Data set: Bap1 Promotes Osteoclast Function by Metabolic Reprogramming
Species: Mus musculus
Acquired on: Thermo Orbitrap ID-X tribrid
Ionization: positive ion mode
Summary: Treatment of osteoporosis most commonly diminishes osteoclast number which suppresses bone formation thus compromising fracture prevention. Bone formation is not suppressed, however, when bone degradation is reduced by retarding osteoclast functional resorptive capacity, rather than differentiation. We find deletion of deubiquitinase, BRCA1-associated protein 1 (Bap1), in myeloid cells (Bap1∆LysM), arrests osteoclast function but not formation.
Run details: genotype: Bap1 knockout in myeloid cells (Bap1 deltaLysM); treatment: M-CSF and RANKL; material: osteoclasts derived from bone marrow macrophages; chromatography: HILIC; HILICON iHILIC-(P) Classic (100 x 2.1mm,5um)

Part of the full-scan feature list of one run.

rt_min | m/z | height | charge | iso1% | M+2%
0.20 | 74.096 | 6.5e5 | 1 | 4 | -
0.20 | 212.095 | 5.5e5 | - | - | -
0.23 | 144.982 | 5.4e5 | - | - | -
0.23 | 146.980 | 2.2e5 | 1 | 4 | -
0.33 | 212.095 | 5.1e5 | - | - | -
0.39 | 144.982 | 3.8e5 | - | - | -
0.42 | 92.037 | 8.3e5 | - | - | -
0.52 | 144.982 | 3.4e5 | - | - | -
0.58 | 171.113 | 1.7e5 | - | - | -
0.65 | 92.037 | 8.8e5 | 1 | 5 | -
0.68 | 604.385 | 4.7e5 | 1 | 33 | 7
0.71 | 212.095 | 5.2e5 | 1 | 7 | -
0.74 | 144.982 | 3.1e5 | - | - | -
0.77 | 122.097 | 3.3e5 | - | - | -
0.83 | 792.575 | 6.2e5 | 1 | 48 | 13
0.83 | 884.543 | 5.5e5 | 1 | 62 | -
0.83 | 492.324 | 5.4e5 | 1 | 26 | 3
0.83 | 886.558 | 4.8e5 | 1 | 58 | -
0.83 | 766.559 | 4.5e5 | 1 | 44 | -
0.83 | 860.543 | 2.3e5 | 1 | 54 | -
0.83 | 862.558 | 2.0e5 | 1 | 56 | -
0.83 | 764.543 | 1.6e5 | 1 | 47 | -
0.86 | 838.559 | 2.3e6 | 1 | 50 | 24
0.86 | 330.246 | 1.1e6 | 1 | 19 | 5
0.86 | 356.262 | 6.1e5 | 1 | 18 | 5
0.86 | 790.559 | 4.4e5 | 1 | 44 | -
0.86 | 339.289 | 3.4e5 | 1 | 26 | -
0.86 | 358.277 | 3.2e5 | 1 | 23 | -
0.86 | 385.274 | 1.8e5 | 1 | 18 | -
0.89 | 812.543 | 1.2e6 | 1 | 53 | -
0.89 | 904.590 | 1.2e6 | 1 | 51 | 15
0.89 | 836.543 | 1.1e6 | 1 | 57 | -
0.89 | 902.575 | 9.7e5 | 1 | 51 | -
0.89 | 788.544 | 5.5e5 | 1 | 47 | -
0.89 | 810.528 | 3.8e5 | 1 | 44 | -
0.89 | 876.559 | 3.8e5 | 1 | 55 | 25
0.89 | 511.303 | 3.7e5 | 1 | 21 | -
0.89 | 762.528 | 3.0e5 | 1 | 47 | -
0.89 | 363.220 | 2.6e5 | 1 | 22 | -
0.89 | 557.288 | 1.9e5 | 1 | 35 | -
